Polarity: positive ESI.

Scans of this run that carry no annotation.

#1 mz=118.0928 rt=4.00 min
strong (>30%): 79.2318 82.2509 113.5962

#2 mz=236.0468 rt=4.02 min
strong (>30%): 78.9964 97.0064 106.9936 118.9510 125.0010 135.9674 153.9551 158.9715 175.0200 176.9821 221.0908
medium (5-30%): 114.9857 121.0654 139.0179 144.9587 147.0248 149.1615 152.9981 163.9795 179.0133 194.9499 226.9203

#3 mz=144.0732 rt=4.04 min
strong (>30%): 98.0594 98.0691
medium (5-30%): 70.9249 84.0404 84.9734 90.9480 91.0473 99.0632 104.9644 129.1653 135.0523 138.9511 141.9554

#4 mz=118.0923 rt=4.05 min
strong (>30%): 97.9632 102.0566 111.0394
medium (5-30%): 72.9843 107.1272

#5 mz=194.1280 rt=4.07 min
strong (>30%): 107.0492 135.0453
medium (5-30%): 85.0835 89.0687 99.0724 106.9926 120.0804 122.0629 129.1131 135.9700 136.0490 136.0601 138.0503 153.0435 155.9738 157.0502 163.0379 178.9682 181.2321 183.9087 190.9565 192.0984

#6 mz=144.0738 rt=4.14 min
strong (>30%): 98.0599
medium (5-30%): 99.0613

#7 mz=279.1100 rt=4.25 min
strong (>30%): 149.0211 153.9544 158.9726 176.9856 179.0036 219.0623 236.0361
medium (5-30%): 90.9461 100.9672 108.9602 132.9926 135.9457 136.9549 150.0259 162.9690 194.9884 196.0000 201.0426 202.9996 204.9962 205.0183 238.0498

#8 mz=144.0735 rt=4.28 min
strong (>30%): 98.0597
medium (5-30%): 84.0446 99.0465 99.0657 102.9773 121.9694 136.9571 141.9591
weak (<5%): 97.9693 128.8714

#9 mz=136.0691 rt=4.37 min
strong (>30%): 92.0250 119.0354
medium (5-30%): 80.0076 92.0477 94.0352 95.0592 105.0334 107.0511 107.9479 109.0497 113.9636 120.0452 125.0577 134.0632
weak (<5%): 81.0365 89.9318 118.9942 129.8377

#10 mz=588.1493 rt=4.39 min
strong (>30%): 136.0612 250.0005 268.0129 340.0290 453.0627 457.0743 457.0803
medium (5-30%): 207.9937 210.9916 223.9844 226.0031 248.9921 250.0199 262.0051 266.9964 267.0064 268.1001 280.0161 339.0296 341.0315 454.0671 458.0833

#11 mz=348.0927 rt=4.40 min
strong (>30%): 136.0611
medium (5-30%): 84.0418 98.9871 103.0534 114.0699 137.0019 137.0682 142.0503 156.0580 158.0589 166.0009 175.9907 177.0891 181.9913 185.0918 190.1155 201.0630 201.0826 213.0193 215.1346 250.0941 260.9979

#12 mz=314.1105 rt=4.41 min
strong (>30%): 136.0617
medium (5-30%): 97.0282 137.0648 164.0558 178.0707 296.0827
weak (<5%): 119.0333 143.0175 148.0608 248.0775 250.0949

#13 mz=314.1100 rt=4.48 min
strong (>30%): 97.0286 136.0622
medium (5-30%): 79.9474 114.0535 122.0595 130.0504 130.0562 136.0858 137.0646 141.0595 143.1215 176.0821 187.1049 206.0975 206.9357 228.1095 230.8854 258.2526 268.0814 281.0859 289.1271 301.1610

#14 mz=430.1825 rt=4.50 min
strong (>30%): 136.0627
medium (5-30%): 118.0884 123.0951 137.0590 175.0909 195.0482 250.1102 256.1560 262.8908 268.1055 270.1104 272.7560 296.1022 302.2219 340.1337 344.1318 348.0705 389.8133 392.1440 397.1100 410.1672 428.0336

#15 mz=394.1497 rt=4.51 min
strong (>30%): 120.0458 130.0527 136.0593 156.0425 175.0396 202.0563 203.0556 203.0825 204.0886 220.0573 247.0694 248.0508 249.0546 265.0837 276.9232 311.9621 332.1266 333.0004 338.1153 349.1938 349.9895 392.1626

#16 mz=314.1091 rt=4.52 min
strong (>30%): 121.0722 130.0842 136.0587 136.0632 137.0509 149.0688 165.0639 178.0703 187.1046 198.8464
medium (5-30%): 84.0769 113.0584 116.9590 127.0566 130.0489 141.0595 141.1268 145.0601 190.1113 223.9072 225.1252 253.1366

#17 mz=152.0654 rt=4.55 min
strong (>30%): 110.0359 135.0317
medium (5-30%): 70.9868 80.0268 92.8626 107.0416 109.0481 128.0455 131.1685 134.0508 136.0343 150.0959

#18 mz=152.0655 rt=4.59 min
strong (>30%): 110.0335 135.0297
medium (5-30%): 83.0205 91.0546 93.0063 109.0516 111.0347 115.0530 128.0448 128.0681 134.0414
weak (<5%): 100.0423 129.0453

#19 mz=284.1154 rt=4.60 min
strong (>30%): 152.0571
medium (5-30%): 110.0343 135.0298 153.0406 153.0595

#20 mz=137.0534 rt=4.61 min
strong (>30%): 110.0326 119.0392 128.0473
medium (5-30%): 94.0396 94.0648 107.0511 110.0463 118.0342 135.0772

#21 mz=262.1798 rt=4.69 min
strong (>30%): 85.0279
medium (5-30%): 86.0359 102.9462 113.9620 117.9369 130.0419 133.9533 135.9379 136.0468 136.9553 143.0894 145.0497 159.9720 176.9843 177.9845 183.0813 186.0887 193.0671 194.0809 199.1120 203.1010 204.1353

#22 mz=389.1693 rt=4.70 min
strong (>30%): 84.0798 147.0807 149.0236 185.0774 186.0707 260.0980 331.1413 371.1275
medium (5-30%): 116.0584 129.0992 151.0897 183.1144 187.0882 191.1850 199.0062 202.0932 223.9897 230.0766 237.8857 245.0863 258.0657 261.1043

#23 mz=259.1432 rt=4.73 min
strong (>30%): 84.0440 121.0730 130.0463 136.9553 150.0879 153.9533 159.9734 176.9857 196.0985 203.0934 243.1012
medium (5-30%): 84.0811 116.9636 130.1013 146.9633 148.0763 150.0547 152.0575 153.9628 158.9797 177.9625 197.0996

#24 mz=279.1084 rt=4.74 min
strong (>30%): 149.0214 176.9842
medium (5-30%): 84.0445 90.9474 118.9433 129.0677 130.0469 135.9452 136.9527 148.9894 153.9557 156.0111 158.9746 163.9746 176.9995 179.0031 183.0328 195.0009 195.9978 203.0009 219.0592 236.0320

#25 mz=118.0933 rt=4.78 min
strong (>30%): 74.9406 99.0526 102.0953 113.9783 114.0437

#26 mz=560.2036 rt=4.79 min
strong (>30%): 156.0115 182.0257 431.1259
medium (5-30%): 124.0341 124.0372 124.0569 125.0423 128.0146 129.0627 158.0063 158.0235 164.0188 182.0421 199.0470 207.9919 269.0536 302.0766 380.9899 430.1044 432.1253 432.1405 542.1416

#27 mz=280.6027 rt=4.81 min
strong (>30%): 149.0232 279.0957
medium (5-30%): 84.0436 106.0667 132.0423 136.9535 136.9855 149.0482 153.9529 156.0059 156.0152 156.0269 158.0099 176.9879 182.0233 196.0162 199.0583 216.0697 219.0543 219.0910 233.0631 268.0285

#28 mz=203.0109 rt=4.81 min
strong (>30%): 140.1066 186.1154
medium (5-30%): 86.0606 88.9792 90.9450 97.0275 102.9704 114.9906 119.0910 120.9543 135.9736 140.1485 141.1132 144.9532 146.9579 149.0045 154.9657 155.9796 159.9700 165.0378 177.0931 180.9808

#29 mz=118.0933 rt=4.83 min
strong (>30%): 103.0538
medium (5-30%): 77.9412 95.0115 103.0099 106.9498 108.9874 118.0958

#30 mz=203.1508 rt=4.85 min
strong (>30%): 140.1063 186.1124
medium (5-30%): 86.0583 141.1104 188.1169
weak (<5%): 106.9450 118.0858 132.9788 141.1304 142.0850 144.9182 150.0003 154.9622 156.0828 159.1231 164.1148 166.9450 188.0337 189.1079

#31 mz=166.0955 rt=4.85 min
strong (>30%): 103.0539 120.0810
medium (5-30%): 91.0540 121.0840
weak (<5%): 93.0704 104.0565 107.0486

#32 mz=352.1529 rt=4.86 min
strong (>30%): 170.0823 249.0700 290.1327 308.1418
medium (5-30%): 94.0634 103.0550 118.0852 120.0807 120.0917 152.0707 166.0885 188.0663 220.0675 220.0761 231.0582 250.1175 251.1235 260.0836 275.1117 290.1979 291.1410 309.1466

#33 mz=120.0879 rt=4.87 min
strong (>30%): 103.0543
medium (5-30%): 91.0537 93.0706 102.0470 104.0586
weak (<5%): 91.0620 118.0633

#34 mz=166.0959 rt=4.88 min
strong (>30%): 103.0543 120.0812
medium (5-30%): 91.0543 121.0844
weak (<5%): 93.0698 104.0581

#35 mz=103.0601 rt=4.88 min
strong (>30%): 77.0383 85.0087 94.8862 96.9702
medium (5-30%): 85.0807 89.0990 96.9959

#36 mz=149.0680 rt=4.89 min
strong (>30%): 103.0537
medium (5-30%): 78.0439 79.0539 91.0545 93.0661 93.0742 95.0492 102.9198 104.0571 104.0723 107.0488 108.0545
weak (<5%): 102.0489 106.0399

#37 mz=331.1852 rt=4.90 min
strong (>30%): 120.0809 166.0862
medium (5-30%): 103.0541 121.0846 167.0898
weak (<5%): 93.0692 166.1177

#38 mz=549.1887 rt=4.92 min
strong (>30%): 176.0145 340.0860 385.0833
medium (5-30%): 91.0544 120.0803 165.9709 166.0864 176.0239 183.9817 192.0089 222.0236 236.0099 238.0149 238.0266 250.1255 294.0770 338.0956 383.0905 386.0862 386.1182 387.0950 426.1091

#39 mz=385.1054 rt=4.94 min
strong (>30%): 166.0877
medium (5-30%): 100.0729 102.0906 116.0700 120.0988 133.9622 154.1325 157.0732 168.0703 177.0687 180.0594 202.0954 222.0191 239.0345 246.1443 265.0397 299.1718 305.1751 321.6675 338.0787 342.1893 383.1923

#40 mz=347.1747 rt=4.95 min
strong (>30%): 304.1462 330.1327
medium (5-30%): 85.0694 109.0769 121.0823 121.1075 130.0471 145.0746 148.0866 161.0911 162.0699 198.8810 201.0978 204.0732 222.1263 254.1289 259.1260 276.0978 284.8827 328.1297 329.1603 347.1785

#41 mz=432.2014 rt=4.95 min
strong (>30%): 120.0800 136.0614 166.0869
medium (5-30%): 106.0667 120.0955 137.0664 143.0318 167.0865 181.0652 181.1209 183.9820 199.0710 233.1262 238.0121 292.8993 324.9568 374.1277 385.1000 399.7133 406.8176 410.1776 414.2274

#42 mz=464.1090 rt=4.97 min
strong (>30%): 252.0718
medium (5-30%): 136.0601 162.0781 188.0553 192.0516 234.0611 234.0649 252.0984 253.0745
weak (<5%): 206.0700

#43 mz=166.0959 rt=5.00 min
strong (>30%): 103.0540 120.0807
medium (5-30%): 91.0543 121.0832
weak (<5%): 107.0495

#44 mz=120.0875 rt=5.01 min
strong (>30%): 103.0541 118.0863
medium (5-30%): 87.0019 91.0530 92.0565 93.0698 97.0879 102.0465 103.0695 104.0567 113.9629 113.9718

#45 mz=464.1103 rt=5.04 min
strong (>30%): 162.0757 252.0729
medium (5-30%): 136.0629 188.0556 192.0516 234.0627 252.1002 252.1129 252.1185 253.0746
weak (<5%): 163.0799 206.0668 235.0601 396.2928

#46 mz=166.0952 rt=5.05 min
strong (>30%): 120.0799
medium (5-30%): 77.0379 79.0539 91.0526 93.0680 95.0511 103.0527 104.0568 107.0488 121.0835
weak (<5%): 77.0491 80.0446 91.0181 91.0809 100.0714 107.0987 118.0708 119.0944 120.1173 131.0476 131.0756

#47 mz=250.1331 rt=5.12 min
strong (>30%): 84.0415 107.0487 193.0859 212.9498 232.1094
medium (5-30%): 89.0384 90.9472 104.0489 104.0613 119.0376 121.0806 130.0489 149.0886 169.9470 175.0861 178.0090 179.0849 184.9398 193.1288 219.9528 226.0472 239.0605

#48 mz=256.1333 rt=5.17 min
strong (>30%): 85.0279 95.0126 95.0247 144.0984 154.0567 176.9821 190.0509 209.0648 238.1584
medium (5-30%): 113.0226 119.0326 130.9758 146.9876 153.0454 155.0041 159.1115 167.0894 169.0900 188.0715 194.0468 204.9761 252.1536

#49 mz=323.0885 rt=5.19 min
strong (>30%): 84.0429 130.0540 148.0735 157.0721 177.0341 179.0494 181.0725 209.0010 210.0103 211.0853 215.0920 231.0471 233.0607 266.9802 266.9937 321.1890
medium (5-30%): 103.0674 156.0675 162.0261 168.0664 245.0600 281.0071

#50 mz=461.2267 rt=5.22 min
strong (>30%): 162.0784 187.1243 213.1412 252.0751 317.1513 417.2142
medium (5-30%): 144.0822 157.0764 159.0710 188.1072 192.0533 202.0976 228.0355 259.8072 271.1442 317.1751 333.1517 372.1931 395.0930 416.1769 419.2148 452.2079

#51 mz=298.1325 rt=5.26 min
strong (>30%): 166.0728
medium (5-30%): 121.0517 149.0446 153.0427 167.0555 167.0758
weak (<5%): 130.0480 135.0318 149.0554 167.1131

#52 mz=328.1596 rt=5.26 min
strong (>30%): 264.1213 292.1152 310.1296
medium (5-30%): 103.0542 107.0493 120.0800 130.0489 130.0624 132.0827 143.0586 161.0659 166.0879 178.0868 244.0982 246.1103 264.1433 264.1614 265.1256 282.1362 292.1367 293.1166 311.1310

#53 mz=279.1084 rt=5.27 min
strong (>30%): 136.9529 149.0221 153.9554 176.9834 178.9991 219.0586
medium (5-30%): 84.0424 108.9560 118.9416 135.9704 149.0399 150.0263 158.9735 162.9678 163.9784 171.0361 194.9977 195.9953 203.0016 204.0072 222.0876 232.1008

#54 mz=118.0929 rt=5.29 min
strong (>30%): 91.0555 99.9474 105.0388 106.9419 111.9656 113.9636
medium (5-30%): 97.9026 107.9479

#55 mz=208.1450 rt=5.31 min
strong (>30%): 149.0611
medium (5-30%): 72.0808 84.0446 92.0507 97.0079 105.0742 107.0470 108.0529 109.1089 125.0047 146.0593 146.1018 147.0916 148.1145 151.0399 166.0344 167.0280 167.0569 176.0902 179.9875 194.9884 206.1107

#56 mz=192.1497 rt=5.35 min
strong (>30%): 105.0690 133.0646 135.0450
medium (5-30%): 79.0533 81.0331 89.0390 91.0538 92.9044 95.0592 102.0613 103.0559 105.0349 105.0800 106.0745 106.0845 107.0485 107.0595 110.0881 133.1166 134.0675 156.9792 165.0332

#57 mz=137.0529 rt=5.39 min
strong (>30%): 83.9310 93.0447 96.0664 101.8897 110.0383 110.0495 120.0351 120.0468 121.9124 122.8506 123.0289

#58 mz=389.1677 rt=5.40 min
strong (>30%): 90.0552 103.0534 115.0515 129.1090 133.9958 146.0585 147.0675 149.0210 169.0840 184.0948 189.1226 209.0936 213.1244 215.0807 221.1031 224.1019 242.1570 257.0559 293.0919 316.1481 334.1775 349.0393

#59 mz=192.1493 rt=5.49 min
strong (>30%): 105.0691 133.0646 135.0459
medium (5-30%): 79.0528 89.0385 90.0466 103.0544 107.0509 134.0782 135.0590
weak (<5%): 95.0488 134.0624

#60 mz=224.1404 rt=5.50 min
strong (>30%): 91.0533 93.0707 121.0633 165.0557
medium (5-30%): 108.0434 117.0848 119.0504 121.0793 122.0359 125.0047 134.0959 144.0820 145.0841 149.0288 153.8703 161.1102 162.1108 163.0353 163.0426 166.0566 194.9862 205.0681
